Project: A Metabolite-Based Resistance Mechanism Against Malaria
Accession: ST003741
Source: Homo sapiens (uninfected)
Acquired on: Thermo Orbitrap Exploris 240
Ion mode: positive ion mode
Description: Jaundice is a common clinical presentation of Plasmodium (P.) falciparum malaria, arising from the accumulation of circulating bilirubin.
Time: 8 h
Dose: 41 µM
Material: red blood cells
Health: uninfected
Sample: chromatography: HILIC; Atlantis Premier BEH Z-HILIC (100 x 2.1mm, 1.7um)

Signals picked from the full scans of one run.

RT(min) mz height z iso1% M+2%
2.49 200.085 2.8e5 1 10 -
2.51 246.206 7.9e4 - - -
2.53 134.117 2.8e5 - - -
2.53 196.983 1.2e5 - - -
2.53 181.009 1.1e5 - - -
2.54 83.060 3.4e5 - - -
2.54 76.039 3.0e5 - - -
2.57 175.998 6.1e4 - - -
2.59 162.129 1.1e5 - - -
2.60 231.084 6.6e4 - - -
2.62 176.999 3.1e5 - - -
2.62 182.086 6.8e4 - - -
2.62 465.042 6.1e4 - - -
2.63 170.081 5.6e5 - - -
2.63 752.214 5.2e5 1 52 12
2.63 76.039 3.0e5 - - -
2.63 258.953 6.9e4 - - -
2.63 160.025 6.0e4 - - -
2.65 311.040 1.2e5 - - -
2.65 274.081 6.8e4 1 23 -
2.67 176.005 2.1e5 - - -
2.68 194.117 1.7e5 - - -
2.68 265.118 1.3e5 1 19 -
2.68 251.139 1.2e5 - - -
2.68 195.099 1.1e5 - - -
2.70 276.101 4.2e5 - - -
2.70 158.154 1.7e5 - - -
2.70 375.009 6.1e4 - - -
2.71 137.052 1.0e5 - - -
2.73 76.039 3.0e5 - - -
2.73 137.049 2.9e5 - - -
2.74 160.114 9.6e4 - - -
2.74 277.104 7.5e4 - - -
2.76 337.132 2.8e5 - - -
2.77 94.065 5.2e5 - - -
2.80 226.100 2.3e5 1 14 -
2.80 254.159 5.9e4 - - -
2.84 68.464 1.9e5 - - -
2.87 61.039 4.3e5 1 3 -
2.87 172.133 2.7e5 - - -
2.91 651.144 9.6e4 1 40 -
2.91 163.123 9.5e4 - - -
2.93 375.321 1.1e5 - - -
2.94 200.085 4.3e5 1 9 5
2.94 248.141 1.6e5 - - -
2.96 76.039 3.0e5 - - -
2.96 61.040 2.1e5 - - -
2.98 189.074 3.7e5 - - -
2.98 246.187 1.3e5 - - -
2.99 247.134 2.0e5 - - -
2.99 167.092 7.8e4 - - -
2.99 526.313 6.9e4 - - -
3.01 83.060 2.7e5 - - -
3.01 130.159 2.5e5 - - -
3.01 247.137 2.5e5 - - -
3.02 247.131 8.9e4 - - -
3.04 862.312 1.7e5 1 55 -
3.04 61.048 1.6e5 - - -
3.05 247.135 3.6e5 1 7 9
3.05 170.060 6.0e4 - - -
3.08 201.138 3.3e5 1 16 -
3.08 493.280 2.3e5 1 32 -
3.08 130.064 6.6e4 - - -
3.10 305.197 3.6e5 - - -
3.10 269.126 3.6e5 1 18 -
3.10 171.149 3.3e5 - - -
3.10 291.181 1.1e5 1 22 -
3.10 291.133 9.6e4 1 26 -
3.10 61.786 9.0e4 - - -
3.10 69.045 6.7e4 - - -
3.12 245.128 4.2e5 1 16 17
3.12 247.152 3.1e5 1 15 -
3.12 248.141 2.7e5 - - -
3.12 276.180 1.6e5 1 16 -
3.13 285.099 2.5e5 1 14 -
3.13 194.117 2.1e5 - - -
3.13 247.157 9.4e4 - - -
3.13 261.123 7.5e4 - - -
3.16 195.122 4.6e5 - - -
3.16 61.048 1.5e5 - - -
3.16 306.200 6.6e4 - - -
3.18 248.141 2.2e5 - - -
3.19 360.202 7.6e4 - - -
3.21 218.129 1.4e5 - - -
3.21 240.102 9.2e4 - - -
3.21 684.163 8.5e4 - - -
3.27 115.069 8.4e4 - - -
3.27 174.149 7.5e4 - - -
3.30 61.048 1.7e5 - - -
3.30 219.136 1.3e5 - - -
3.30 185.128 7.9e4 - - -
3.32 220.142 2.4e5 1 13 -
3.33 218.145 3.0e5 - - -
3.35 60.081 2.9e5 - - -
3.35 83.060 2.7e5 - - -
3.35 218.146 2.4e5 - - -
3.35 218.150 6.8e4 - - -
3.36 218.131 2.4e5 - - -
3.36 194.117 1.9e5 - - -
3.36 218.148 1.0e5 - - -
3.36 218.127 7.0e4 - - -
3.38 123.055 1.6e5 - - -
3.38 708.510 9.5e4 - - -
3.42 218.133 1.7e5 - - -
3.46 148.114 2.6e5 - - -
3.46 83.060 2.4e5 - - -
3.46 88.075 1.5e5 - - -
3.49 184.985 1.7e5 - - -
3.50 148.114 5.6e5 - - -
3.53 190.107 5.5e5 1 11 -
3.53 76.039 2.7e5 - - -
3.53 194.117 1.5e5 - - -
3.53 61.048 1.5e5 - - -
3.53 224.164 6.4e4 - - -
3.56 198.106 7.7e4 - - -
3.61 147.117 1.8e5 - - -
3.61 61.048 1.7e5 - - -
3.61 194.117 1.2e5 - - -
3.62 76.039 2.9e5 - - -
3.62 104.135 6.0e4 - - -
3.66 104.116 6.7e4 - - -
3.67 76.039 3.1e5 - - -
3.67 104.112 1.7e5 - - -
3.67 104.092 1.5e5 - - -
3.67 104.100 1.1e5 - - -
3.69 105.104 3.7e5 1 8 -
3.72 207.206 6.2e4 - - -
3.73 104.121 1.1e5 - - -
3.73 104.097 8.1e4 - - -
3.73 104.117 7.0e4 - - -
3.75 104.094 1.0e5 - - -
3.76 284.206 1.2e5 1 18 -
3.76 276.101 9.9e4 - - -
3.78 83.060 2.4e5 - - -
3.81 104.122 9.6e4 - - -
3.81 130.097 8.0e4 - - -
3.83 160.133 1.4e5 - - -
3.84 194.117 1.4e5 - - -
3.86 237.046 8.4e4 - - -
3.89 104.105 2.4e5 - - -
3.89 61.048 1.4e5 - - -
3.89 214.143 1.1e5 - - -
3.92 130.159 2.3e5 - - -
3.93 76.039 2.9e5 - - -
3.93 83.060 2.4e5 - - -
3.97 88.075 1.3e5 - - -
3.97 84.081 1.3e5 - - -
4.01 198.149 7.2e4 - - -
4.04 194.117 1.8e5 - - -
4.06 281.149 6.0e4 - - -
4.07 171.149 2.7e5 - - -
4.13 137.046 3.9e5 1 5 -
4.17 273.138 1.4e5 - - -
4.17 76.074 9.8e4 - - -
4.17 287.154 7.8e4 - - -
4.17 152.118 7.0e4 - - -
4.17 162.137 6.5e4 - - -
4.17 654.131 6.1e4 1 36 30
4.18 375.321 1.8e5 1 20 -
4.18 194.117 1.8e5 - - -
4.18 393.338 1.1e5 - - -
4.18 651.144 7.8e4 1 38 32
4.20 137.046 3.9e5 - - -
4.20 269.088 3.7e5 1 14 -
4.20 374.301 2.2e5 1 21 -
4.20 291.070 1.6e5 1 14 -
4.20 107.967 6.3e4 - - -
4.20 313.125 5.9e4 - - -
4.21 101.059 1.9e5 1 9 -
4.21 144.982 1.5e5 - - -
4.21 307.043 1.5e5 - - -
4.21 160.128 9.5e4 - - -
4.21 201.975 8.3e4 - - -
4.21 174.148 6.9e4 - - -
4.21 259.123 6.9e4 - - -
4.23 206.121 1.1e5 - - -
4.23 123.941 5.9e4 - - -
4.29 160.137 9.6e4 1 20 -
4.30 194.117 1.8e5 - - -
4.35 160.129 8.7e4 - - -
4.38 160.138 8.3e4 - - -
4.38 76.077 7.5e4 - - -
4.43 194.117 1.9e5 - - -
4.47 275.048 1.3e5 1 12 -
4.50 365.127 1.1e5 - - -
4.53 260.124 7.6e4 - - -
4.55 130.159 2.5e5 - - -
4.61 76.039 3.1e5 - - -
4.61 171.149 3.0e5 - - -
4.63 111.091 2.6e5 - - -
4.69 707.490 1.0e5 - - -
4.69 284.046 9.9e4 - - -
4.69 268.072 8.1e4 - - -
4.70 60.044 5.6e5 - - -
4.70 130.159 2.5e5 - - -
4.72 83.060 2.4e5 - - -
4.72 166.089 1.9e5 - - -
4.72 100.112 1.2e5 - - -
4.72 166.092 6.1e4 - - -
4.74 290.128 5.8e4 - - -
4.77 194.117 1.6e5 - - -
4.78 195.122 4.7e5 - - -
4.78 79.021 3.2e5 - - -
4.78 204.112 7.9e4 - - -
4.81 281.149 1.2e5 - - -
4.81 166.081 1.0e5 - - -
4.81 120.102 8.4e4 - - -
4.81 263.139 6.7e4 - - -
4.83 205.120 3.1e5 - - -
4.83 336.169 1.1e5 - - -
4.84 302.116 3.2e5 1 15 -
4.84 495.342 8.9e4 - - -
4.86 173.109 4.0e5 1 20 -
4.86 100.112 1.2e5 - - -
4.86 204.082 7.7e4 - - -
4.86 341.243 6.6e4 - - -
4.87 224.128 1.5e5 1 17 -
4.87 196.094 1.2e5 - - -
4.87 146.980 1.2e5 - - -
4.87 172.101 9.3e4 - - -
4.87 190.086 6.2e4 - - -
4.87 133.099 5.9e4 - - -
4.87 103.054 5.9e4 - - -
4.89 174.038 5.2e5 1 6 -
4.89 787.274 1.5e5 1 43 -
4.89 192.011 1.2e5 - - -
4.89 680.479 1.0e5 - - -
4.89 155.080 9.0e4 - - -
4.89 151.096 8.4e4 - - -
4.89 191.015 7.8e4 - - -
4.89 131.049 7.0e4 - - -
4.89 226.024 6.1e4 - - -
4.90 60.044 5.5e5 - - -
4.90 171.103 4.7e5 - - -
4.90 781.254 2.7e5 1 56 -
4.90 83.060 2.2e5 - - -
4.90 194.117 1.3e5 - - -
4.90 198.160 7.5e4 - - -
4.90 181.988 6.5e4 - - -
4.92 210.050 8.3e4 - - -
4.92 167.083 6.9e4 - - -
4.94 123.055 1.7e5 - - -
4.94 149.059 1.4e5 - - -
4.94 279.093 6.5e4 - - -
4.94 125.097 5.8e4 - - -
4.95 204.097 8.2e4 - - -
4.95 204.103 7.4e4 - - -
4.95 356.279 5.9e4 - - -
4.95 452.321 5.9e4 - - -
4.97 200.128 5.5e5 - - -
4.97 137.071 3.4e5 - - -
4.97 293.135 1.3e5 - - -
4.97 204.141 8.3e4 - - -
4.98 205.120 5.7e5 1 10 -
4.98 204.113 2.4e5 - - -
4.98 204.084 1.4e5 - - -
4.98 204.105 9.8e4 - - -
4.98 243.170 9.7e4 - - -
4.98 133.099 9.4e4 - - -
4.98 288.253 6.8e4 - - -
5.00 92.110 5.5e5 - - -
5.00 172.133 5.2e5 - - -
5.00 87.100 2.1e5 - - -
5.00 204.101 1.3e5 - - -
5.00 663.452 6.6e4 - - -
5.01 184.985 2.5e5 - - -
5.01 204.136 1.5e5 - - -
5.03 85.028 2.9e5 - - -
5.03 439.381 6.0e4 - - -
5.03 111.055 5.9e4 - - -
5.04 158.117 4.2e5 1 13 -
5.04 204.162 1.6e5 - - -
5.04 204.106 1.5e5 - - -
5.04 182.128 8.7e4 - - -
5.04 162.112 8.0e4 - - -
5.04 244.190 7.8e4 - - -
5.06 145.049 1.7e5 - - -
5.06 102.090 7.7e4 - - -
5.07 204.111 2.0e5 - - -
5.07 461.358 2.0e5 1 30 -
5.07 132.097 1.6e5 - - -
5.07 207.130 1.3e5 - - -
5.07 134.108 9.4e4 - - -
5.07 173.128 7.7e4 - - -
5.07 184.144 6.8e4 - - -
5.07 319.222 6.1e4 - - -
5.09 747.270 4.6e5 1 52 16
5.09 132.098 3.1e5 - - -
5.09 619.163 1.3e5 - - -
5.09 407.238 1.3e5 - - -
5.09 275.053 7.2e4 - - -
5.10 138.115 2.8e5 - - -
5.12 754.286 9.5e4 - - -
5.12 234.026 6.6e4 - - -
5.12 615.183 5.8e4 - - -
5.13 144.065 7.6e4 - - -
5.13 212.106 7.6e4 - - -
5.13 307.043 7.0e4 - - -
5.15 133.099 1.4e5 - - -
5.15 383.138 8.0e4 - - -
5.15 794.546 6.1e4 - - -
5.16 319.115 7.2e4 - - -
5.16 341.097 6.9e4 - - -
5.18 85.028 1.5e5 - - -
5.18 85.027 1.3e5 - - -
5.18 397.153 7.8e4 - - -
5.18 447.202 6.4e4 - - -
5.19 204.131 4.3e5 - - -
5.21 205.120 5.8e5 - - -
5.21 204.136 2.3e5 - - -
5.22 204.140 1.8e5 - - -
5.22 194.117 1.5e5 - - -
5.24 334.337 1.0e5 - - -
5.26 144.102 3.1e5 - - -
5.26 171.149 2.8e5 - - -
5.26 204.141 1.1e5 - - -
5.26 160.096 8.3e4 - - -
5.26 204.091 6.2e4 - - -
5.27 195.122 4.6e5 - - -
5.29 242.079 1.1e5 - - -
5.29 226.105 8.0e4 - - -
5.30 111.091 3.3e5 1 8 -
5.30 85.028 1.6e5 - - -
5.30 707.489 1.0e5 1 41 -
5.30 159.149 7.5e4 - - -
5.32 192.123 4.9e5 1 10 36
5.32 202.144 2.3e5 1 12 19
5.32 374.301 1.3e5 1 27 -
5.35 142.086 1.0e5 - - -
5.37 166.086 1.8e5 - - -
5.37 336.169 8.8e4 - - -
5.38 182.057 2.1e5 - - -
5.40 330.088 1.3e5 1 12 -
5.41 60.044 3.1e5 - - -
5.41 133.099 7.1e4 - - -
5.43 92.110 5.2e5 - - -
5.43 144.097 3.8e5 - - -
5.43 176.128 3.7e5 - - -
5.44 188.139 3.9e5 - - -
5.44 260.106 1.4e5 - - -
5.44 347.217 9.1e4 - - -
5.44 243.279 7.2e4 - - -
5.44 368.219 7.0e4 - - -
5.46 76.039 2.8e5 - - -
5.46 69.070 8.9e4 - - -
5.49 60.044 2.7e5 - - -
5.50 260.124 1.3e5 - - -
5.50 754.287 5.8e4 - - -
5.52 144.098 5.8e5 - - -
5.52 144.095 1.7e5 1 14 -
5.52 196.133 6.3e4 - - -
5.55 461.358 1.5e5 1 28 -
5.55 275.053 6.1e4 - - -
5.56 747.270 3.0e5 1 49 14
5.56 132.106 2.0e5 - - -
5.56 132.107 1.2e5 - - -
5.58 145.099 3.8e5 - - -
5.58 138.116 3.1e5 - - -
5.58 116.082 6.6e4 - - -
5.58 794.547 6.3e4 1 46 -
5.58 190.143 5.8e4 - - -
5.59 259.176 5.9e4 - - -
5.61 133.099 1.7e5 - - -
5.61 69.070 1.6e5 - - -
5.61 144.093 1.4e5 - - -
5.61 144.111 1.2e5 - - -
5.61 150.112 6.2e4 - - -
5.63 145.099 3.6e5 - - -
5.63 408.206 2.2e5 - - -
5.63 144.110 1.6e5 - - -
5.63 279.133 1.3e5 - - -
5.63 319.116 8.0e4 - - -
5.63 132.110 5.9e4 - - -
5.64 144.095 2.3e5 - - -
5.64 203.158 1.9e5 - - -
5.64 325.152 8.6e4 - - -
5.64 234.027 8.0e4 - - -
5.64 192.039 6.5e4 - - -
5.66 145.099 4.0e5 - - -
5.66 130.086 3.4e5 1 8 -
5.66 309.178 9.0e4 - - -
5.66 314.057 6.9e4 - - -
5.66 309.118 6.6e4 - - -
5.67 122.071 1.2e5 - - -
5.67 319.222 1.0e5 - - -
5.69 166.084 3.9e5 - - -
5.69 759.269 1.1e5 1 72 -
5.69 84.080 9.3e4 - - -
5.69 260.053 6.4e4 - - -
5.70 177.131 5.5e5 - - -
5.72 186.149 5.8e4 - - -
5.73 139.122 9.9e4 - - -
5.73 176.122 7.2e4 - - -
5.75 194.117 2.9e5 - - -
5.75 329.207 2.6e5 1 18 -
5.75 83.060 2.0e5 - - -
5.75 214.143 6.8e4 - - -
5.76 76.076 7.7e4 - - -
5.78 176.139 1.3e5 - - -
5.78 176.132 9.9e4 - - -
